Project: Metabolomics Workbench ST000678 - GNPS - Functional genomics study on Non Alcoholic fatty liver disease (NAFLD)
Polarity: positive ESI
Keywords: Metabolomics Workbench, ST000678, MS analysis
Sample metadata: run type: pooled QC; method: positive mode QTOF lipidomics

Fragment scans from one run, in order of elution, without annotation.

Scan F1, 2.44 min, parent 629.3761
mz = np.array([89.060,133.086,177.111,219.171,221.138,286.277,301.141,345.206,346.207,346.223,347.204,347.224,351.228,394.198,415.251,416.260,500.224,500.247,547.353,569.242,584.346,588.486,611.341,611.472,612.352,612.478])
intensity = np.array([7,13,7,9,4,3,7,5,9,4,5,4,100,4,14,15,3,4,5,10,4,4,6,7,18,60])

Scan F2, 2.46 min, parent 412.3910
mz = np.array([59.062,88.112,132.098,165.092,227.126,281.179,311.174,311.252,311.268,327.230,336.182,352.224,354.203,354.223,371.163,371.233,371.260,371.282,376.317,377.304,377.336,394.370,395.091,395.166,395.287,395.328,395.376,412.389])
intensity = np.array([27,3,2,2,5,3,4,9,3,15,2,11,2,3,14,4,3,4,51,2,3,3,2,4,2,5,3,100])

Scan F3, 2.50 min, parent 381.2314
mz = np.array([321.210,381.232])
intensity = np.array([100,12])

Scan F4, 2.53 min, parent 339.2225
mz = np.array([59.065,60.083,114.957,124.988,158.999,170.992,199.024,219.019,238.106,246.143,256.134,256.236,321.209,322.281,335.143])
intensity = np.array([7,5,4,4,5,4,7,5,7,4,11,5,100,6,5])

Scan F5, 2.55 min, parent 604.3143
mz = np.array([313.288,321.210,322.211,386.173,441.312,441.333,604.316])
intensity = np.array([1,26,28,1,3,2,100])

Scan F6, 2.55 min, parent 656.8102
mz = np.array([337.023,525.182,526.181,527.182,581.239,582.242,583.246,584.248,637.303,638.308,639.309,640.311,654.325,656.807])
intensity = np.array([3,7,5,8,30,9,36,3,82,4,100,17,15,29])

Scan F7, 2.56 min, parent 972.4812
mz = np.array([525.181,581.242,637.303,638.311,654.330,655.334,972.478])
intensity = np.array([3,19,100,14,43,4,28])

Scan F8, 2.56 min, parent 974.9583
mz = np.array([581.241,637.303,638.307,639.308,654.328,655.335,659.285,660.287,966.445,974.957])
intensity = np.array([14,100,14,5,22,3,69,7,4,62])

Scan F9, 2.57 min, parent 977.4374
mz = np.array([659.284,660.288,977.435])
intensity = np.array([100,7,88])

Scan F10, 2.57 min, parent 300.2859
mz = np.array([57.072,69.071,89.059,95.088,96.951,109.099,121.100,130.929,130.941,133.085,153.130,187.001,240.001,247.168,247.241,265.167,265.185,265.228,265.262,282.281,283.151,283.186,283.203,283.261,283.281,300.289])
intensity = np.array([1,1,2,1,2,1,1,1,2,3,1,6,4,3,3,6,5,9,4,10,2,11,2,5,7,100])

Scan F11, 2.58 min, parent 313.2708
mz = np.array([55.057,57.072,67.056,71.088,81.076,83.086,85.105,91.055,95.089,109.099,149.023,165.127,165.152,205.084,212.096,239.074,239.241,257.242,281.245,296.195,313.272])
intensity = np.array([1,2,1,1,1,1,1,17,2,1,21,1,1,8,1,1,5,1,1,2,100])

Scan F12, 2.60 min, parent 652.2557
mz = np.array([295.192,321.212,579.215,579.244,581.233,635.288,637.300,637.327])
intensity = np.array([3,5,6,6,3,100,12,5])

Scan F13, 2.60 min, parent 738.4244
mz = np.array([102.092,102.129,525.183,581.241,637.304,659.287,738.415])
intensity = np.array([3,17,2,10,31,2,100])

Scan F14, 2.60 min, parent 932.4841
mz = np.array([581.240,637.304,654.331,932.481])
intensity = np.array([10,100,53,12])

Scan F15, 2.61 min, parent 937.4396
mz = np.array([301.140,637.313,659.287,937.438])
intensity = np.array([39,5,100,98])

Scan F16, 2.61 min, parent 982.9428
mz = np.array([581.237,637.304,638.311,654.331,675.259,676.258,982.948])
intensity = np.array([13,100,5,27,99,5,44])

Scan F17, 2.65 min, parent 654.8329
mz = np.array([337.024,393.086,469.117,525.179,526.183,581.241,582.246,637.304,638.309,654.829])
intensity = np.array([7,7,5,21,5,66,20,100,65,3])

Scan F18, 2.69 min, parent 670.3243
mz = np.array([283.267,353.015,529.391,541.161,597.236,639.299,639.353,652.520,653.293,653.464,659.285])
intensity = np.array([14,4,16,10,100,7,4,4,78,8,4])

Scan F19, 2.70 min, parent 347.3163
mz = np.array([59.062,81.069,84.081,89.063,98.993,99.046,133.099,151.099,163.102,174.134,177.130,221.099,227.008,251.149,254.225,264.138,287.155,298.248,306.233,311.279,313.260,313.282,330.007,330.278,347.312])
intensity = np.array([6,11,15,60,8,40,18,100,10,33,16,24,18,19,6,20,14,28,28,85,14,35,22,12,89])

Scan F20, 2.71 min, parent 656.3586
mz = np.array([526.182,527.185,582.245,583.249,638.309,639.312])
intensity = np.array([3,7,9,30,5,100])

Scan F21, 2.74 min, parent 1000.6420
mz = np.array([151.096,347.315,363.310,364.342,637.282,637.307,637.343,643.295,643.314,644.316,659.273])
intensity = np.array([30,42,15,100,3,7,3,4,5,8,4])

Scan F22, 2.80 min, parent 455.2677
mz = np.array([321.208,395.246,455.266])
intensity = np.array([100,19,70])

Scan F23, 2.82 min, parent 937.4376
mz = np.array([301.141,659.286,937.440])
intensity = np.array([34,100,99])

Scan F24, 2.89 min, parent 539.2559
mz = np.array([107.048,117.070,131.046,131.085,141.068,144.057,145.066,159.080,175.013,184.073,231.079,253.125,261.112,283.258,284.264,403.216,477.249,477.268,479.204,479.263,481.260,483.190,522.387,539.255])
intensity = np.array([3,1,1,2,1,2,1,22,7,2,6,3,2,1,1,2,3,1,2,1,1,12,1,100])

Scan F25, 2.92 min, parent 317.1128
mz = np.array([184.096,255.160,256.964,264.235,275.163,300.156,300.247,317.116])
intensity = np.array([1,2,12,1,1,2,1,100])

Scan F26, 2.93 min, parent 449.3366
mz = np.array([59.062,59.072,171.142,348.232,366.173,386.354,414.339,432.352,449.330])
intensity = np.array([61,8,3,6,3,6,3,7,100])

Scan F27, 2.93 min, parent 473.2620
mz = np.array([59.062,88.111,301.152,413.192,413.274,473.265])
intensity = np.array([18,28,2,3,2,100])

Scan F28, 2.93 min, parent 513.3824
mz = np.array([59.061,89.062,133.086,139.039,156.960,177.122,213.004,221.136,235.101,321.202,321.215,327.210,328.196,328.205,328.215,357.338,379.177,379.278,395.235,395.271,453.155,453.204,455.279,477.251,477.279,496.395,503.332,504.874])
intensity = np.array([6,11,19,5,11,10,6,6,5,18,12,14,6,8,5,7,21,12,8,8,4,100,14,37,4,19,9,91])

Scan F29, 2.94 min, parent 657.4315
mz = np.array([301.141,379.281,584.262,597.278,640.298,640.323,657.429])
intensity = np.array([100,43,4,4,7,16,31])

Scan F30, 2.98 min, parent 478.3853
mz = np.array([88.112,155.143,167.995,437.294,443.266,443.293,461.397,478.388])
intensity = np.array([83,3,4,3,4,7,4,100])

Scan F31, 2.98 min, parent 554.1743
mz = np.array([207.031,223.063,266.998,281.052,297.083,341.017,355.068,371.100,420.185,445.113,519.126,537.147,537.436,554.174])
intensity = np.array([9,21,15,19,5,3,64,100,4,3,5,8,6,28])

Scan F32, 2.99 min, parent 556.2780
mz = np.array([133.087,159.080,207.032,209.030,223.061,224.068,225.061,266.998,267.999,268.998,281.049,282.053,283.049,343.013,355.067,356.072,357.067,371.102,371.231,372.099,373.098,431.094,447.123,521.148,539.147,539.260])
intensity = np.array([4,4,6,6,22,5,12,10,6,16,12,6,14,3,21,14,67,34,10,27,100,4,6,5,12,39])

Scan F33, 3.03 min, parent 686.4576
mz = np.array([149.021,192.129,205.088,220.170,221.172,222.183,250.179,266.171,279.161,301.146,362.293,362.316,391.283,406.297,408.308,613.271,613.292,669.315,669.340,686.456])
intensity = np.array([10,3,4,4,30,5,28,9,4,13,6,5,25,9,100,3,8,10,18,49])

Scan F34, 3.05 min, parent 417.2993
mz = np.array([59.060,59.067,88.110,301.137,335.132,399.299,399.337,400.236,417.300])
intensity = np.array([6,2,2,3,24,12,9,12,100])

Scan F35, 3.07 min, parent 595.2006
mz = np.array([59.061,59.064,317.117,317.233,417.216,470.996,535.116,535.141,535.206,535.334,554.270,595.202])
intensity = np.array([4,3,100,5,3,7,11,4,51,7,9,89])

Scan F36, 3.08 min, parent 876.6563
mz = np.array([133.085,184.069,357.325,577.518,603.532,840.476,858.509,858.539,858.573,859.640,859.684,859.772,873.751,876.663])
intensity = np.array([1,1,1,9,6,1,1,1,1,5,1,1,3,100])

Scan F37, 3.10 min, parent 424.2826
mz = np.array([57.073,59.063,89.062,133.085,135.076,146.153,161.133,237.147,239.147,266.146,297.252,303.965,309.209,315.265,323.213,323.225,323.238,376.214,383.245,383.254,389.301,389.328,407.276,407.305,407.328,407.362])
intensity = np.array([5,9,11,17,14,4,4,95,100,15,8,16,16,43,11,41,22,23,12,44,18,95,36,18,49,9])

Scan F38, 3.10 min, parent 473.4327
mz = np.array([59.062,88.112,195.062,295.189,309.219,373.241,391.180,413.265,455.368,455.385,456.360])
intensity = np.array([100,79,5,12,8,7,5,17,15,6,15])

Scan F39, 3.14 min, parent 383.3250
mz = np.array([95.089,121.101,161.136,247.246,273.247,273.262,291.270,301.140,309.209,309.231,323.225,339.000,365.308,365.341,383.329])
intensity = np.array([2,3,2,2,2,6,9,46,4,2,17,2,3,3,100])

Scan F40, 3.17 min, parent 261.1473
mz = np.array([98.975,99.980,140.005,141.001,158.998,159.031,159.999,201.033,244.081,244.137,261.149])
intensity = np.array([100,42,16,11,22,39,17,9,28,7,39])

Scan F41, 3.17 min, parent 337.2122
mz = np.array([59.063,254.136,279.085,337.208])
intensity = np.array([100,5,5,73])

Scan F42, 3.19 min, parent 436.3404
mz = np.array([84.083,113.129,121.098,143.087,149.022,167.028,261.047,279.166,323.231,353.224,368.280,377.137,378.295,383.285,383.340,391.285,395.107,395.278,401.330,401.353,418.372,419.230,419.328,419.351])
intensity = np.array([9,5,11,12,80,13,8,38,32,14,22,62,10,5,5,100,15,5,10,10,5,5,16,77])

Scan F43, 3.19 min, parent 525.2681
mz = np.array([213.002,367.272,367.306,391.223,405.229,405.253,465.160,465.241,465.279,465.306,483.264,507.434])
intensity = np.array([9,6,5,23,88,3,5,100,14,5,4,7])

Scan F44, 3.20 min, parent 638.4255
mz = np.array([59.063,163.074,294.213,337.032,393.102,394.096,470.121,525.186,526.167,526.196,581.232,581.255,582.243,582.263,582.290,603.535,621.301,638.429])
intensity = np.array([15,1,1,1,1,1,1,4,1,1,2,3,9,2,2,5,1,100])

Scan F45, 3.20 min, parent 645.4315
mz = np.array([301.141,367.277,645.439])
intensity = np.array([100,10,43])

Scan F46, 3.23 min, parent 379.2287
mz = np.array([59.063,100.111,101.109,127.089,232.065,232.078,250.090,278.113,278.155,298.006,334.166,336.191,336.205,337.198,338.201,362.319,362.338,379.234])
intensity = np.array([11,6,9,4,9,18,44,7,20,5,18,12,12,7,100,29,14,71])

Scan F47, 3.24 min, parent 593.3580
mz = np.array([133.086,251.036,315.172,363.167,363.183,419.234,473.155,473.184,520.287,520.312,576.355,593.361])
intensity = np.array([5,2,1,10,16,8,5,3,1,2,7,100])

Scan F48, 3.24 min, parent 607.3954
mz = np.array([301.140,323.224,329.243,341.225,547.192,547.240,607.392])
intensity = np.array([97,100,57,3,6,5,91])

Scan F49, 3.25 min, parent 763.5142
mz = np.array([184.071,185.072,219.181,309.203,309.220,383.249,401.261,405.288,419.206,419.235,479.241,578.523,578.547,616.411,616.432,635.493,635.532,653.486,653.536,703.408,703.438,705.447,705.489,727.487,727.523,727.551,763.511])
intensity = np.array([4,2,2,5,1,10,7,2,5,7,3,3,4,2,2,10,2,3,4,2,7,9,4,1,1,13,100])

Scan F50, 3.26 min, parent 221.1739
mz = np.array([59.060,83.001,91.056,101.014,119.083,161.035,161.089,179.089,193.154,203.105])
intensity = np.array([35,42,22,92,100,29,29,92,32,98])

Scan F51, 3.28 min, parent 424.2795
mz = np.array([237.147,323.226,341.234,364.255,383.252,383.289,424.284])
intensity = np.array([11,100,4,5,10,5,22])
